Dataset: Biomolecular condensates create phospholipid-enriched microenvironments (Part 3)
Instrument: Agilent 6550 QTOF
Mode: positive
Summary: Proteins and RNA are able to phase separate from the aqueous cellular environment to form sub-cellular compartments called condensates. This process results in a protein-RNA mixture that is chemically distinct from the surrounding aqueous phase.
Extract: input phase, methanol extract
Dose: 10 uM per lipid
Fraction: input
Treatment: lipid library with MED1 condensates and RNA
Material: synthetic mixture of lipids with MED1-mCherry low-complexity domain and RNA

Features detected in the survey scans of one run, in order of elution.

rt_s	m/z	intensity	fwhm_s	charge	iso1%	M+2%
1086	251.127	5.7e3	127	-	-	-
1086	172.980	3.7e3	54	-	-	-
1086	302.147	3.4e3	117	-	-	-
1086	233.078	3.4e3	109	-	-	-
1086	414.273	2.6e3	56	-	-	-
1086	347.292	2.4e3	37	-	-	-
1086	223.169	2.3e3	16	-	-	-
1086	297.206	2.1e3	8	-	-	-
1087	783.026	1.0e4	82	-	-	-
1087	322.915	7.9e3	112	-	-	-
1087	319.261	3.6e3	91	-	-	-
1087	365.136	3.4e3	96	-	-	-
1087	658.923	2.7e3	71	-	-	-
1087	408.941	2.3e3	33	-	-	-
1087	259.166	2.2e3	11	-	-	-
1087	335.290	2.0e3	8	-	-	-
1087	321.914	1.7e3	10	-	-	-
1088	382.029	1.1e4	82	-	-	-
1088	300.167	5.1e3	116	-	-	-
1088	326.939	3.3e3	74	-	-	-
1088	287.226	2.6e3	14	-	-	-
1088	429.328	2.6e3	36	-	-	-
1088	620.938	2.5e3	47	-	-	-
1088	143.081	2.2e3	7	-	-	-
1088	246.172	2.2e3	8	-	-	-
1088	520.833	2.0e3	11	-	-	-
1088	602.974	2.0e3	39	-	-	-
1088	616.987	1.8e3	17	-	-	-
1088	307.260	1.8e3	8	-	-	-
1088	326.231	1.7e3	5	-	-	-
1089	299.234	4.9e3	18	-	-	-
1089	219.139	2.6e3	24	-	-	-
1089	182.080	2.4e3	96	-	-	-
1090	140.959	2.0e4	89	-	-	-
1090	232.952	8.3e3	77	-	-	-
1090	349.271	4.3e3	113	-	-	-
1090	336.928	3.9e3	86	-	-	-
1090	762.046	3.5e3	91	-	-	-
1090	259.192	2.8e3	49	-	-	-
1090	279.269	2.4e3	9	-	-	-
1090	356.321	2.3e3	29	-	-	-
1090	318.981	2.1e3	39	-	-	-
1090	331.152	2.0e3	21	-	-	-
1090	193.085	2.0e3	6	-	-	-
1090	684.921	1.8e3	18	-	-	-
1090	155.073	1.8e3	13	-	-	-
1091	199.178	1.3e4	53	1	21	-
1091	375.215	7.3e3	113	-	-	-
1091	576.973	6.4e3	75	-	-	-
1091	477.045	6.1e3	55	-	-	-
1091	198.984	4.2e3	73	-	-	-
1091	102.092	2.4e3	19	-	-	-
1091	323.256	2.3e3	36	-	-	-
1091	460.866	2.1e3	24	-	-	-
1091	274.275	2.0e3	9	-	-	-
1091	338.240	2.0e3	14	-	-	-
1092	347.183	2.5e4	130	-	-	-
1092	299.163	2.2e4	129	-	-	-
1092	205.045	3.9e3	79	-	-	-
1092	327.292	3.5e3	30	-	-	-
1092	331.024	3.2e3	72	-	-	-
1092	348.972	2.4e3	5	-	-	-
1092	257.952	2.2e3	9	-	-	-
1092	297.134	1.9e3	6	-	-	-
1092	698.936	1.7e3	8	-	-	-
1093	218.937	3.1e4	97	-	-	-
1093	333.186	5.6e3	14	-	-	-
1093	333.167	5.4e3	14	-	-	-
1093	220.934	3.6e3	85	-	-	-
1093	253.106	3.1e3	86	-	-	-
1093	303.231	1.9e3	4	-	-	-
1093	266.179	1.8e3	11	-	-	-
1093	377.265	1.8e3	6	-	-	-
1093	404.869	1.7e3	7	-	-	-
1094	341.278	7.4e3	144	-	-	-
1094	311.185	6.6e3	20	-	-	-
1094	271.201	3.3e3	8	-	-	-
1094	312.228	3.3e3	8	-	-	-
1094	259.193	2.7e3	6	-	-	-
1094	443.341	2.4e3	73	-	-	-
1094	342.300	2.4e3	7	-	-	-
1094	339.289	2.2e3	42	-	-	-
1095	301.142	1.7e4	129	-	-	-
1095	240.918	8.4e3	77	-	-	-
1095	331.223	3.1e3	64	-	-	-
1095	305.170	2.9e3	21	-	-	-
1095	153.090	2.7e3	46	-	-	-
1095	662.938	2.5e3	58	-	-	-
1095	247.131	2.2e3	43	-	-	-
1095	371.197	2.1e3	13	-	-	-
1095	288.945	1.8e3	11	-	-	-
1096	355.323	3.0e3	12	-	-	-
1096	321.914	1.9e3	10	-	-	-
1096	295.263	1.7e3	15	-	-	-
1097	554.992	3.5e3	95	-	-	-
1097	731.096	2.5e3	38	-	-	-
1097	265.214	2.5e3	16	-	-	-
1098	316.175	5.0e3	8	-	-	-
1098	292.230	2.5e3	5	-	-	-
1098	365.094	2.4e3	58	-	-	-
